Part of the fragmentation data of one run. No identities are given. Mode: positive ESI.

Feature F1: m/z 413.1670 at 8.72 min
- 381.169 (100)
- 395.253 (80)
- 328.145 (73)
- 314.221 (72)
- 312.730 (65)
- 395.177 (56)
- 240.247 (54)
- 287.133 (48)
- 396.204 (48)
- 270.160 (46)
- 207.069 (40)
- 278.102 (40)
- 131.062 (38)
- 332.129 (38)
- 139.000 (37)
- 124.069 (36)
- 219.168 (35)
- 331.136 (35)
- 381.200 (35)
- 385.258 (35)
- 89.062 (31)
- 162.954 (31)

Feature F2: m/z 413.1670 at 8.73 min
- 162.964 (100)
- 162.955 (99)
- 238.169 (89)
- 199.113 (82)
- 282.289 (82)
- 262.147 (75)
- 328.210 (67)
- 331.139 (66)
- 208.058 (60)
- 203.982 (58)
- 185.985 (53)
- 382.172 (53)
- 139.011 (49)
- 187.045 (49)
- 295.194 (49)
- 134.091 (47)
- 231.120 (47)
- 252.201 (47)
- 328.103 (47)
- 107.083 (46)
- 240.233 (46)
- 253.178 (46)

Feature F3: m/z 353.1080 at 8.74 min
- 184.956 (100)
- 112.111 (79)
- 209.084 (57)
- 336.335 (52)
- 254.200 (49)
- 318.144 (45)
- 209.094 (44)
- 255.138 (44)
- 251.178 (36)
- 308.288 (35)
- 290.181 (31)
- 208.984 (29)
- 221.090 (29)
- 211.093 (28)
- 232.139 (26)
- 252.882 (26)
- 107.083 (25)
- 117.069 (25)
- 192.111 (25)
- 225.064 (25)
- 312.198 (25)
- 97.101 (24)

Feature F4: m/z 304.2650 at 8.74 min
- 163.025 (100)
- 134.101 (92)
- 205.093 (58)
- 119.086 (54)
- 195.130 (49)
- 248.235 (48)
- 180.070 (47)
- 288.093 (47)
- 107.071 (44)
- 263.151 (43)
- 148.111 (40)
- 177.091 (40)
- 200.071 (40)
- 143.090 (39)
- 286.192 (39)
- 246.055 (38)
- 275.127 (37)
- 221.091 (36)
- 163.127 (34)
- 162.120 (33)
- 210.132 (33)
- 162.128 (33)

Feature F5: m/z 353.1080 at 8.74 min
- 112.114 (100)
- 133.110 (96)
- 139.077 (86)
- 211.178 (73)
- 250.184 (67)
- 137.058 (65)
- 313.156 (65)
- 141.077 (63)
- 133.065 (61)
- 184.960 (61)
- 222.972 (61)
- 265.144 (59)
- 314.206 (57)
- 166.169 (55)
- 321.131 (55)
- 109.063 (53)
- 222.158 (53)
- 224.880 (53)
- 336.200 (53)
- 151.078 (51)
- 183.111 (51)
- 219.182 (51)

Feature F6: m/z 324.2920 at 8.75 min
- 242.250 (100)
- 243.249 (18)
- 95.081 (11)
- 228.173 (7)
- 179.119 (5)
- 224.079 (5)
- 242.116 (5)
- 137.135 (4)
- 225.252 (4)
- 109.101 (4)
- 284.198 (4)
- 307.229 (4)
- 270.980 (3)
- 81.068 (3)
- 224.233 (3)
- 236.119 (3)
- 133.106 (3)
- 159.127 (3)
- 213.134 (3)
- 148.108 (3)
- 145.102 (3)
- 57.070 (2)

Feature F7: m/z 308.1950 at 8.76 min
- 109.111 (100)
- 133.103 (98)
- 164.109 (95)
- 238.138 (81)
- 147.106 (80)
- 167.054 (78)
- 151.077 (64)
- 79.062 (59)
- 192.139 (56)
- 196.100 (48)
- 214.179 (47)
- 229.094 (47)
- 136.077 (45)
- 191.116 (45)
- 211.133 (45)
- 279.195 (45)
- 233.213 (44)
- 222.057 (42)
- 243.212 (42)
- 268.219 (41)
- 109.101 (37)
- 153.082 (37)

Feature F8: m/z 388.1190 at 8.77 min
- 370.341 (100)
- 193.089 (76)
- 348.197 (74)
- 177.170 (62)
- 272.148 (62)
- 296.235 (60)
- 347.218 (60)
- 281.105 (56)
- 314.303 (54)
- 347.270 (52)
- 368.189 (52)
- 195.141 (51)
- 241.129 (51)
- 298.052 (49)
- 348.214 (46)
- 158.049 (44)
- 231.113 (44)
- 268.054 (43)
- 306.293 (43)
- 350.281 (43)
- 255.073 (41)
- 112.116 (40)

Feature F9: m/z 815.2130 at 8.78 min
- 815.218 (100)
- 229.043 (5)
- 413.129 (4)
- 731.248 (4)
- 403.111 (3)
- 583.794 (3)
- 471.174 (3)
- 413.106 (3)
- 436.114 (3)
- 229.052 (3)
- 601.297 (3)
- 712.344 (2)
- 748.389 (2)
- 324.121 (2)
- 450.135 (2)
- 533.653 (2)
- 606.310 (2)
- 414.171 (2)
- 549.346 (2)
- 629.711 (2)
- 756.167 (2)
- 493.147 (2)

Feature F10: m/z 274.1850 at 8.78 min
- 175.115 (100)
- 182.157 (17)
- 157.106 (15)
- 100.075 (13)
- 105.071 (13)
- 119.055 (12)
- 100.082 (10)
- 232.140 (7)
- 157.114 (6)
- 158.106 (6)
- 145.103 (6)
- 240.088 (5)
- 105.033 (5)
- 159.086 (5)
- 196.129 (5)
- 105.041 (5)
- 142.076 (5)
- 157.094 (5)
- 124.992 (4)
- 246.100 (4)
- 111.060 (4)
- 133.108 (4)

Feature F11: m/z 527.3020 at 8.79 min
- 318.270 (100)
- 407.190 (77)
- 496.257 (60)
- 404.191 (56)
- 486.204 (46)
- 518.155 (45)
- 296.141 (44)
- 343.133 (44)
- 73.071 (40)
- 437.189 (40)
- 348.893 (37)
- 203.108 (36)
- 344.239 (33)
- 412.729 (33)
- 353.204 (31)
- 451.776 (30)
- 509.283 (30)
- 510.394 (30)
- 278.217 (29)
- 243.127 (28)
- 268.125 (28)
- 362.386 (28)

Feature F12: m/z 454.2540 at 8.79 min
- 413.182 (100)
- 436.223 (81)
- 331.143 (71)
- 255.237 (68)
- 289.224 (58)
- 383.176 (52)
- 352.252 (50)
- 381.195 (50)
- 414.191 (49)
- 257.132 (48)
- 300.104 (43)
- 323.040 (40)
- 413.236 (39)
- 414.273 (38)
- 383.230 (37)
- 409.244 (36)
- 105.036 (35)
- 143.070 (35)
- 224.168 (33)
- 409.258 (33)
- 117.094 (32)
- 299.186 (32)

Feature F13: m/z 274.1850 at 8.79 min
- 175.114 (100)
- 100.082 (68)
- 100.076 (65)
- 157.102 (65)
- 142.079 (37)
- 141.066 (17)
- 261.073 (15)
- 176.119 (15)
- 155.095 (14)
- 119.049 (13)
- 145.105 (12)
- 105.071 (12)
- 233.208 (12)
- 129.077 (12)
- 83.085 (10)
- 158.104 (10)
- 182.158 (10)
- 119.057 (10)
- 159.116 (9)
- 234.225 (9)
- 258.095 (9)
- 158.081 (9)

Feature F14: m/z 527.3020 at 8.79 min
- 498.236 (100)
- 468.044 (94)
- 95.063 (85)
- 189.067 (82)
- 325.102 (73)
- 207.065 (72)
- 254.185 (63)
- 427.967 (57)
- 271.118 (55)
- 353.133 (55)
- 227.147 (52)
- 388.326 (51)
- 156.035 (48)
- 316.237 (46)
- 343.200 (46)
- 491.320 (46)
- 486.201 (42)
- 221.116 (40)
- 415.270 (40)
- 437.204 (40)
- 174.030 (39)
- 305.092 (39)

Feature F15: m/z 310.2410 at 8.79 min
- 269.195 (100)
- 167.081 (73)
- 119.052 (71)
- 123.120 (63)
- 100.111 (61)
- 224.149 (53)
- 109.106 (46)
- 206.016 (43)
- 175.150 (42)
- 165.171 (41)
- 151.120 (38)
- 149.107 (37)
- 119.084 (37)
- 234.136 (35)
- 169.059 (32)
- 198.107 (32)
- 227.128 (29)
- 230.093 (28)
- 245.139 (28)
- 151.079 (25)
- 83.092 (24)
- 195.123 (24)

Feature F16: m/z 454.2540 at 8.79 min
- 413.230 (100)
- 177.171 (98)
- 358.109 (96)
- 413.242 (94)
- 257.131 (91)
- 413.205 (91)
- 413.177 (91)
- 437.271 (79)
- 397.289 (73)
- 255.235 (66)
- 414.171 (66)
- 173.102 (63)
- 353.133 (63)
- 368.815 (63)
- 347.205 (61)
- 122.001 (59)
- 152.973 (58)
- 73.031 (54)
- 263.091 (54)
- 285.202 (52)
- 411.287 (51)
- 133.084 (49)

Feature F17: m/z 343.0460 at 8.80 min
- 326.292 (100)
- 303.169 (40)
- 326.279 (36)
- 287.143 (33)
- 264.151 (32)
- 284.220 (29)
- 337.874 (28)
- 197.902 (23)
- 258.090 (22)
- 185.060 (22)
- 302.213 (22)
- 251.248 (20)
- 299.059 (20)
- 226.168 (20)
- 300.232 (20)
- 175.114 (19)
- 196.134 (19)
- 302.156 (19)
- 159.045 (18)
- 308.174 (18)
- 106.036 (17)
- 107.050 (17)

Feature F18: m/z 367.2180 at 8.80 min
- 327.199 (100)
- 327.153 (53)
- 98.985 (39)
- 286.180 (25)
- 268.184 (18)
- 209.119 (18)
- 285.238 (17)
- 202.125 (16)
- 261.268 (12)
- 207.111 (12)
- 307.289 (11)
- 185.103 (10)
- 240.272 (10)
- 323.807 (10)
- 169.999 (10)
- 222.239 (9)
- 275.162 (9)
- 221.054 (9)
- 81.049 (8)
- 279.183 (8)
- 281.098 (8)
- 281.144 (8)

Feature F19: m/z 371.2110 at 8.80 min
- 312.226 (100)
- 330.211 (91)
- 354.322 (89)
- 331.231 (68)
- 133.072 (61)
- 331.205 (60)
- 301.130 (52)
- 147.054 (48)
- 206.158 (48)
- 274.224 (45)
- 274.257 (44)
- 123.119 (43)
- 253.153 (40)
- 257.137 (39)
- 311.242 (39)
- 137.892 (37)
- 297.208 (37)
- 330.226 (37)
- 154.065 (36)
- 353.284 (36)
- 355.239 (36)
- 122.064 (35)

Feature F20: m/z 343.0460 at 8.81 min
- 326.294 (100)
- 153.036 (71)
- 303.179 (70)
- 297.049 (55)
- 326.281 (53)
- 107.085 (53)
- 307.225 (49)
- 262.207 (48)
- 241.083 (46)
- 203.984 (45)
- 173.067 (43)
- 315.078 (42)
- 313.109 (39)
- 185.056 (38)
- 258.227 (38)
- 177.098 (36)
- 262.195 (35)
- 125.056 (34)
- 261.202 (34)
- 282.140 (34)
- 130.080 (32)
- 196.172 (32)

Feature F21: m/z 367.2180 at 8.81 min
- 327.163 (100)
- 171.148 (25)
- 226.872 (18)
- 159.000 (17)
- 188.996 (16)
- 268.045 (16)
- 255.090 (15)
- 149.023 (12)
- 201.151 (12)
- 95.062 (12)
- 241.128 (12)
- 332.212 (11)
- 69.070 (10)
- 85.099 (10)
- 123.119 (10)
- 354.020 (10)
- 97.988 (10)
- 172.115 (10)
- 163.072 (10)
- 172.988 (10)
- 286.264 (10)
- 142.014 (9)

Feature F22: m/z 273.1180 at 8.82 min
- 195.115 (100)
- 195.124 (65)
- 213.132 (47)
- 169.103 (31)
- 180.093 (30)
- 196.122 (18)
- 185.130 (16)
- 143.084 (16)
- 165.079 (13)
- 171.090 (12)
- 165.068 (11)
- 171.082 (11)
- 167.094 (11)
- 185.141 (11)
- 105.070 (11)
- 143.094 (10)
- 171.076 (10)
- 172.135 (9)
- 197.130 (8)
- 186.144 (8)
- 127.055 (8)
- 153.076 (7)

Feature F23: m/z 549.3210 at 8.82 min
- 478.867 (100)
- 531.393 (85)
- 226.107 (80)
- 210.150 (79)
- 451.346 (68)
- 531.809 (60)
- 506.286 (56)
- 509.228 (53)
- 201.095 (44)
- 392.702 (44)
- 514.152 (43)
- 282.016 (41)
- 317.152 (39)
- 86.098 (37)
- 235.053 (37)
- 383.263 (37)
- 449.135 (37)
- 500.047 (37)
- 532.317 (36)
- 193.139 (35)
- 321.178 (33)
- 413.241 (33)

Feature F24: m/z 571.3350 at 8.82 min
- 258.998 (100)
- 308.164 (90)
- 370.745 (67)
- 451.187 (63)
- 161.083 (62)
- 539.218 (62)
- 209.062 (57)
- 111.049 (55)
- 528.244 (55)
- 528.329 (55)
- 532.140 (55)
- 383.248 (53)
- 550.645 (53)
- 101.081 (52)
- 409.223 (48)
- 199.105 (47)
- 313.234 (47)
- 503.555 (47)
- 520.335 (45)
- 269.173 (43)
- 440.216 (43)
- 447.273 (43)

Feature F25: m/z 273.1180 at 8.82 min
- 195.117 (100)
- 169.103 (29)
- 180.094 (18)
- 213.128 (17)
- 185.132 (17)
- 165.069 (15)
- 196.125 (11)
- 143.085 (10)
- 171.082 (9)
- 133.068 (8)
- 181.104 (7)
- 196.115 (6)
- 128.063 (6)
- 157.105 (5)
- 214.132 (5)
- 156.102 (5)
- 153.074 (5)
- 166.080 (5)
- 153.067 (4)
- 197.136 (4)
- 157.068 (4)
- 159.083 (3)

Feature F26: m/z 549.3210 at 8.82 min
- 112.115 (100)
- 470.031 (64)
- 507.429 (59)
- 231.098 (50)
- 234.117 (50)
- 333.654 (50)
- 365.233 (50)
- 519.351 (49)
- 185.052 (47)
- 368.223 (47)
- 403.745 (44)
- 207.001 (42)
- 152.056 (41)
- 351.230 (41)
- 412.004 (41)
- 503.085 (41)
- 520.313 (41)
- 147.103 (39)
- 474.210 (39)
- 541.100 (39)
- 467.090 (38)
- 547.321 (38)

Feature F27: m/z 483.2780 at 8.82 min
- 295.185 (100)
- 426.177 (90)
- 353.141 (62)
- 202.082 (60)
- 418.711 (59)
- 316.196 (53)
- 382.166 (51)
- 102.075 (49)
- 443.217 (48)
- 276.126 (43)
- 263.148 (40)
- 221.155 (38)
- 288.217 (37)
- 421.261 (37)
- 375.210 (36)
- 155.032 (34)
- 155.107 (33)
- 403.200 (32)
- 189.056 (31)
- 283.084 (31)
- 260.939 (30)
- 416.243 (30)

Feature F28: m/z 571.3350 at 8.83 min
- 308.004 (100)
- 89.061 (98)
- 158.966 (94)
- 189.064 (94)
- 542.836 (89)
- 121.107 (87)
- 417.808 (72)
- 326.136 (70)
- 233.138 (68)
- 520.249 (66)
- 360.871 (62)
- 247.151 (60)
- 429.277 (60)
- 487.271 (60)
- 341.099 (57)
- 554.328 (57)
- 391.720 (53)
- 214.095 (51)
- 497.156 (51)
- 291.204 (49)
- 305.139 (47)
- 317.173 (47)

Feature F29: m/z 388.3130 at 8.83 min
- 283.264 (100)
- 132.102 (62)
- 284.265 (11)
- 114.091 (4)
- 133.108 (3)
- 88.075 (2)

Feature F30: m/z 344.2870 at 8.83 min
- 283.267 (100)
- 88.075 (32)
- 284.271 (22)
- 70.065 (20)
- 106.094 (19)
- 326.291 (14)
- 303.185 (12)
- 106.089 (10)
- 283.288 (7)
- 303.176 (7)
- 70.076 (7)
- 303.268 (6)
- 106.081 (6)
- 233.212 (5)
- 284.162 (5)
- 169.077 (5)
- 326.271 (4)
- 306.147 (4)
- 263.090 (4)
- 147.121 (3)
- 81.074 (3)
- 106.074 (3)

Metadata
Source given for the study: cover crops
Preparation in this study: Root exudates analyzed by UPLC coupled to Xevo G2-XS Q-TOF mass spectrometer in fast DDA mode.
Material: root exudate
Project: CoverCrop RootExudates LCMS/MS DDA
Keywords: cover crops
MassIVE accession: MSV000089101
